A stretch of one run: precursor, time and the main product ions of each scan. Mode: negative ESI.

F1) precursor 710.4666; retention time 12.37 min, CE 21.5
peakList:
- x: 158.974
  abundance: 1000
- x: 115.919
  abundance: 389
- x: 100.932
  abundance: 218
- x: 113.925
  abundance: 38
- x: 350.160
  abundance: 25
- x: 452.388
  abundance: 25
- x: 159.975
  abundance: 23
- x: 64.024
  abundance: 20
- x: 85.933
  abundance: 20

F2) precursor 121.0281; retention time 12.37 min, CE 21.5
peakList:
- x: 121.028
  abundance: 1000
- x: 71.177
  abundance: 164
- x: 71.181
  abundance: 66
- x: 69.747
  abundance: 35
- x: 63.099
  abundance: 32

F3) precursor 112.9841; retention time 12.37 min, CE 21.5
peakList:
- x: 68.994
  abundance: 1000
- x: 112.984
  abundance: 101

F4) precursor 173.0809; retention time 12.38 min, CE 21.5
peakList:
- x: 173.081
  abundance: 1000
- x: 111.080
  abundance: 608
- x: 116.927
  abundance: 154
- x: 115.919
  abundance: 94

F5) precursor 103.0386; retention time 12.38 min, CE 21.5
peakList:
- x: 57.033
  abundance: 1000
- x: 103.038
  abundance: 538
- x: 53.988
  abundance: 158

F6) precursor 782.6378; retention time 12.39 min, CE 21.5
peakList:
- x: 722.616
  abundance: 1000
- x: 722.744
  abundance: 41
- x: 279.233
  abundance: 38
- x: 630.636
  abundance: 25
- x: 302.105
  abundance: 23
- x: 597.499
  abundance: 23
- x: 650.274
  abundance: 21
- x: 225.838
  abundance: 21

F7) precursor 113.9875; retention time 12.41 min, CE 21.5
peakList:
- x: 68.994
  abundance: 1000
- x: 69.998
  abundance: 942
- x: 70.886
  abundance: 228
- x: 113.988
  abundance: 167
- x: 70.882
  abundance: 69
- x: 97.930
  abundance: 61
- x: 70.890
  abundance: 38
- x: 109.857
  abundance: 38

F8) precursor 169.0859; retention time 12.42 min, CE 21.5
peakList:
- x: 125.096
  abundance: 1000
- x: 70.311
  abundance: 466
- x: 169.086
  abundance: 359
- x: 66.209
  abundance: 59
- x: 97.267
  abundance: 54
- x: 68.243
  abundance: 52
- x: 66.089
  abundance: 51
- x: 51.195
  abundance: 49

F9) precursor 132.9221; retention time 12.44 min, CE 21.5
peakList:
- x: 115.919
  abundance: 1000
- x: 132.922
  abundance: 193
- x: 100.932
  abundance: 61
- x: 116.920
  abundance: 30

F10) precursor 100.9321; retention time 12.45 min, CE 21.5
peakList:
- x: 100.932
  abundance: 1000
- x: 99.924
  abundance: 355
- x: 100.925
  abundance: 350
- x: 100.903
  abundance: 22

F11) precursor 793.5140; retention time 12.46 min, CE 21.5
peakList:
- x: 793.514
  abundance: 1000
- x: 333.743
  abundance: 25
- x: 548.115
  abundance: 25
- x: 311.980
  abundance: 24
- x: 612.511
  abundance: 24
- x: 128.912
  abundance: 22
- x: 131.169
  abundance: 21
- x: 483.193
  abundance: 21

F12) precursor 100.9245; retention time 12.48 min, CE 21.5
peakList:
- x: 100.932
  abundance: 1000
- x: 100.925
  abundance: 358
- x: 99.924
  abundance: 352
- x: 100.902
  abundance: 17

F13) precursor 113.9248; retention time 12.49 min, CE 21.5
peakList:
- x: 68.994
  abundance: 1000
- x: 69.998
  abundance: 891
- x: 113.925
  abundance: 841
- x: 97.930
  abundance: 96

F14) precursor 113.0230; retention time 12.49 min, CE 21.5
peakList:
- x: 68.994
  abundance: 1000

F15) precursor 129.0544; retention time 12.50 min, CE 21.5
peakList:
- x: 71.177
  abundance: 1000
- x: 85.028
  abundance: 455
- x: 129.054
  abundance: 320
- x: 60.123
  abundance: 254
- x: 107.617
  abundance: 185

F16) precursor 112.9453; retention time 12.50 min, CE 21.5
peakList:
- x: 68.994
  abundance: 1000

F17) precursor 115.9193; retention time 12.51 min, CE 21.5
peakList:
- x: 115.919
  abundance: 1000
- x: 99.924
  abundance: 108

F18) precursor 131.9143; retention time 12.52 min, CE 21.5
peakList:
- x: 115.919
  abundance: 1000
- x: 99.924
  abundance: 138
- x: 71.029
  abundance: 134
- x: 100.932
  abundance: 62

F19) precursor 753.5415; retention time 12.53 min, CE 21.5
peakList:
- x: 666.510
  abundance: 1000
- x: 377.209
  abundance: 565
- x: 753.538
  abundance: 312
- x: 424.287
  abundance: 156
- x: 395.221
  abundance: 154
- x: 241.217
  abundance: 146
- x: 152.994
  abundance: 89
- x: 288.292
  abundance: 70
- x: 78.958
  abundance: 58
- x: 74.058
  abundance: 51
- x: 451.534
  abundance: 35
- x: 204.773
  abundance: 31
- x: 400.701
  abundance: 31
- x: 342.268
  abundance: 29

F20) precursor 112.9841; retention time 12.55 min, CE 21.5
peakList:
- x: 68.994
  abundance: 1000
- x: 112.984
  abundance: 94

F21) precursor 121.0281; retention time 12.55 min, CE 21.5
peakList:
- x: 121.028
  abundance: 1000
- x: 70.868
  abundance: 170
- x: 119.470
  abundance: 36
- x: 71.145
  abundance: 31
- x: 82.785
  abundance: 30
- x: 71.412
  abundance: 30

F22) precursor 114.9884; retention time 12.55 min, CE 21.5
peakList:
- x: 99.924
  abundance: 1000
- x: 68.994
  abundance: 508
- x: 97.930
  abundance: 79
- x: 100.892
  abundance: 54
- x: 71.049
  abundance: 48

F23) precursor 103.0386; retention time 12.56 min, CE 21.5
peakList:
- x: 57.033
  abundance: 1000
- x: 103.039
  abundance: 423
- x: 100.925
  abundance: 411
- x: 59.049
  abundance: 220

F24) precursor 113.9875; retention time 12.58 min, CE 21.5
peakList:
- x: 68.994
  abundance: 1000
- x: 69.998
  abundance: 817
- x: 113.987
  abundance: 167
- x: 97.930
  abundance: 76

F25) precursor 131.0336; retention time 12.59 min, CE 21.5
peakList:
- x: 113.925
  abundance: 1000
- x: 70.997
  abundance: 917
- x: 87.044
  abundance: 616
- x: 99.924
  abundance: 521
- x: 131.035
  abundance: 264
- x: 85.064
  abundance: 230
- x: 71.945
  abundance: 183
- x: 97.972
  abundance: 179

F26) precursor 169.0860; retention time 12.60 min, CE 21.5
peakList:
- x: 125.096
  abundance: 1000
- x: 169.086
  abundance: 360
- x: 70.674
  abundance: 351
- x: 97.265
  abundance: 64
- x: 60.326
  abundance: 64
- x: 71.680
  abundance: 56
- x: 158.796
  abundance: 56

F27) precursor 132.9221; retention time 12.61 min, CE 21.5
peakList:
- x: 115.919
  abundance: 1000
- x: 132.922
  abundance: 193
- x: 100.932
  abundance: 65
- x: 116.920
  abundance: 47

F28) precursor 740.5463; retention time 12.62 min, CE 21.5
peakList:
- x: 740.547
  abundance: 1000
- x: 288.292
  abundance: 542
- x: 241.217
  abundance: 200
- x: 152.995
  abundance: 52
- x: 377.210
  abundance: 42
- x: 469.258
  abundance: 31
- x: 451.247
  abundance: 20

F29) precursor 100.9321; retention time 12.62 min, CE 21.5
peakList:
- x: 100.932
  abundance: 1000
- x: 71.065
  abundance: 65

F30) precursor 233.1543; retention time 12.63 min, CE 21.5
peakList:
- x: 233.154
  abundance: 1000
- x: 188.942
  abundance: 27
- x: 83.049
  abundance: 21
- x: 159.065
  abundance: 14
- x: 149.947
  abundance: 14

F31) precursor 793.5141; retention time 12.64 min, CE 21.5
peakList:
- x: 793.515
  abundance: 1000
- x: 219.233
  abundance: 39
- x: 219.252
  abundance: 23
- x: 242.012
  abundance: 23
- x: 80.979
  abundance: 19
- x: 473.724
  abundance: 19
- x: 110.004
  abundance: 18
- x: 282.723
  abundance: 18

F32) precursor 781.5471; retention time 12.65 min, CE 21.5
peakList:
- x: 781.549
  abundance: 1000
- x: 269.249
  abundance: 115
- x: 277.219
  abundance: 112
- x: 279.233
  abundance: 111
- x: 511.294
  abundance: 75
- x: 145.981
  abundance: 50
- x: 55.920
  abundance: 44

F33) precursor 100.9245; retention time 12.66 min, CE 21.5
peakList:
- x: 100.924
  abundance: 1000
- x: 70.468
  abundance: 224
- x: 61.847
  abundance: 28
- x: 78.235
  abundance: 26

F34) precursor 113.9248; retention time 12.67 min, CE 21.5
peakList:
- x: 68.994
  abundance: 1000
- x: 69.998
  abundance: 797
- x: 113.925
  abundance: 782
- x: 69.986
  abundance: 215
- x: 97.930
  abundance: 80

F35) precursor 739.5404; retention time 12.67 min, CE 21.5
peakList:
- x: 739.539
  abundance: 1000
- x: 287.286
  abundance: 560
- x: 241.217
  abundance: 180
- x: 279.233
  abundance: 176
- x: 280.236
  abundance: 155
- x: 288.293
  abundance: 110
- x: 219.220
  abundance: 65
- x: 377.210
  abundance: 38
- x: 278.222
  abundance: 30
- x: 152.995
  abundance: 29
- x: 469.257
  abundance: 28
- x: 147.141
  abundance: 27
- x: 282.247
  abundance: 26
- x: 424.932
  abundance: 26

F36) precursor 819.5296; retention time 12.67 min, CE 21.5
peakList:
- x: 819.529
  abundance: 1000
- x: 91.061
  abundance: 49
- x: 290.239
  abundance: 24
- x: 405.042
  abundance: 20
- x: 117.121
  abundance: 20
- x: 587.203
  abundance: 18
- x: 102.025
  abundance: 15

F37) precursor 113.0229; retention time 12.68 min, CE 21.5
peakList:
- x: 68.994
  abundance: 1000

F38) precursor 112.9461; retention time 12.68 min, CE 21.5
peakList:
- x: 68.994
  abundance: 1000

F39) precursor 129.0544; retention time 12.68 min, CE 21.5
peakList:
- x: 129.054
  abundance: 1000
- x: 101.023
  abundance: 660
- x: 85.028
  abundance: 609
- x: 78.986
  abundance: 435
- x: 59.970
  abundance: 429
- x: 72.052
  abundance: 401

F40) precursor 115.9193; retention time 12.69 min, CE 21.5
peakList:
- x: 115.919
  abundance: 1000
- x: 99.924
  abundance: 103

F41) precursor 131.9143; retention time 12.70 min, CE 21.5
peakList:
- x: 115.919
  abundance: 1000
- x: 99.924
  abundance: 117
- x: 71.030
  abundance: 115
- x: 100.932
  abundance: 89

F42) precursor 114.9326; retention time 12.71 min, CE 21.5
peakList:
- x: 114.933
  abundance: 1000
- x: 99.924
  abundance: 622
- x: 68.994
  abundance: 497
- x: 70.046
  abundance: 462
- x: 97.930
  abundance: 75
- x: 68.077
  abundance: 40

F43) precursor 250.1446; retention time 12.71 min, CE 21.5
peakList:
- x: 250.145
  abundance: 1000
- x: 71.175
  abundance: 146
- x: 134.986
  abundance: 95
- x: 71.179
  abundance: 80
- x: 116.208
  abundance: 46
- x: 61.162
  abundance: 40
- x: 51.606
  abundance: 39
- x: 83.134
  abundance: 39
- x: 117.517
  abundance: 38
- x: 80.363
  abundance: 37
- x: 57.541
  abundance: 36

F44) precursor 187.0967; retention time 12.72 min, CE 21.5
peakList:
- x: 187.097
  abundance: 1000
- x: 125.096
  abundance: 445
- x: 159.893
  abundance: 243
- x: 158.892
  abundance: 161
- x: 143.897
  abundance: 133
- x: 142.897
  abundance: 89
- x: 99.925
  abundance: 53
- x: 113.924
  abundance: 51
- x: 169.144
  abundance: 47
- x: 57.074
  abundance: 43

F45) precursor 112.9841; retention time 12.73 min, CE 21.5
peakList:
- x: 68.994
  abundance: 1000
- x: 112.984
  abundance: 102

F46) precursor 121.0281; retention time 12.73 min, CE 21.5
peakList:
- x: 121.028
  abundance: 1000
- x: 70.871
  abundance: 100
- x: 70.867
  abundance: 56
- x: 81.281
  abundance: 34
- x: 63.396
  abundance: 29
- x: 69.541
  abundance: 29
- x: 100.851
  abundance: 29
- x: 90.172
  abundance: 27

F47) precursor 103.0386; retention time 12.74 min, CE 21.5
peakList:
- x: 57.033
  abundance: 1000
- x: 103.039
  abundance: 318
- x: 100.924
  abundance: 216
- x: 59.049
  abundance: 201
- x: 70.088
  abundance: 141

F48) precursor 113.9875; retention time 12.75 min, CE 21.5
peakList:
- x: 68.994
  abundance: 1000
- x: 69.998
  abundance: 909
- x: 113.988
  abundance: 217
- x: 70.887
  abundance: 115
- x: 70.883
  abundance: 56
- x: 97.930
  abundance: 56
- x: 106.080
  abundance: 31
- x: 60.949
  abundance: 30
- x: 92.914
  abundance: 30
- x: 58.084
  abundance: 28
- x: 68.015
  abundance: 28

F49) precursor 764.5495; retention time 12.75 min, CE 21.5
peakList:
- x: 704.523
  abundance: 1000
- x: 241.217
  abundance: 713
- x: 277.217
  abundance: 446
- x: 255.233
  abundance: 234
- x: 307.264
  abundance: 178
- x: 279.234
  abundance: 70
- x: 305.250
  abundance: 43
- x: 343.026
  abundance: 40
- x: 311.184
  abundance: 34
- x: 107.881
  abundance: 34
- x: 281.832
  abundance: 33
- x: 129.925
  abundance: 27

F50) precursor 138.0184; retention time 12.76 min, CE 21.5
peakList:
- x: 138.018
  abundance: 1000
- x: 97.266
  abundance: 183
- x: 108.020
  abundance: 70
- x: 124.216
  abundance: 58
- x: 103.754
  abundance: 53
- x: 81.115
  abundance: 45
- x: 84.297
  abundance: 44

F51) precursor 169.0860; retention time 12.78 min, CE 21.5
peakList:
- x: 125.096
  abundance: 1000
- x: 169.086
  abundance: 300
- x: 71.049
  abundance: 94
- x: 135.989
  abundance: 59
- x: 53.045
  abundance: 57

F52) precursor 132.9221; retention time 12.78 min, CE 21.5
peakList:
- x: 115.919
  abundance: 1000
- x: 132.922
  abundance: 200
- x: 100.932
  abundance: 59
- x: 116.919
  abundance: 38

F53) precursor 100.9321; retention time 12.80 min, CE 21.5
peakList:
- x: 100.932
  abundance: 1000
- x: 69.052
  abundance: 28

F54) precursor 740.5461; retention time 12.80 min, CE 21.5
peakList:
- x: 740.548
  abundance: 1000
- x: 288.292
  abundance: 473
- x: 241.218
  abundance: 180
- x: 219.017
  abundance: 78
- x: 377.209
  abundance: 52
- x: 333.716
  abundance: 45
- x: 332.940
  abundance: 42
- x: 279.232
  abundance: 41
- x: 379.464
  abundance: 39
- x: 402.059
  abundance: 38
- x: 582.348
  abundance: 37
- x: 554.506
  abundance: 36
- x: 378.959
  abundance: 34
- x: 56.052
  abundance: 32

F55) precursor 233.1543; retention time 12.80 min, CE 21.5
peakList:
- x: 233.154
  abundance: 1000
- x: 71.065
  abundance: 77
- x: 83.049
  abundance: 22

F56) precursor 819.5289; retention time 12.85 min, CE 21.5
peakList:
- x: 819.530
  abundance: 1000
- x: 61.987
  abundance: 135
- x: 71.179
  abundance: 97
- x: 71.175
  abundance: 59
- x: 91.061
  abundance: 41
- x: 93.260
  abundance: 29
- x: 79.424
  abundance: 25

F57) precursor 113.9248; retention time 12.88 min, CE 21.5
peakList:
- x: 69.998
  abundance: 1000
- x: 68.994
  abundance: 980
- x: 113.925
  abundance: 520

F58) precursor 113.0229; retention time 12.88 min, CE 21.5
peakList:
- x: 68.994
  abundance: 1000

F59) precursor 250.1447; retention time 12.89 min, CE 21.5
peakList:
- x: 250.145
  abundance: 1000
- x: 71.177
  abundance: 189
- x: 64.308
  abundance: 37
- x: 50.519
  abundance: 37
- x: 113.476
  abundance: 36
- x: 210.734
  abundance: 35
- x: 58.237
  abundance: 33
- x: 83.438
  abundance: 30
- x: 109.498
  abundance: 30
- x: 64.747
  abundance: 30

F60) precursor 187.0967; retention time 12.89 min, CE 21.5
peakList:
- x: 187.097
  abundance: 1000
- x: 125.096
  abundance: 450
- x: 159.892
  abundance: 47
- x: 126.099
  abundance: 46
- x: 158.892
  abundance: 44

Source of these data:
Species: Solanum lycopersicum
Acquired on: Thermo Q Exactive Plus Orbitrap
Sample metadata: treatment: hypoxia (48 h waterlogging); method: C30 reversed phase, negative mode; extract: isopropanol/chloroform/methanol lipid extraction; material: roots; strain: Moneymaker; chromatography: Reversed phase; Thermo Accucore C30 (150 x 2.1mm,2.6um)
Data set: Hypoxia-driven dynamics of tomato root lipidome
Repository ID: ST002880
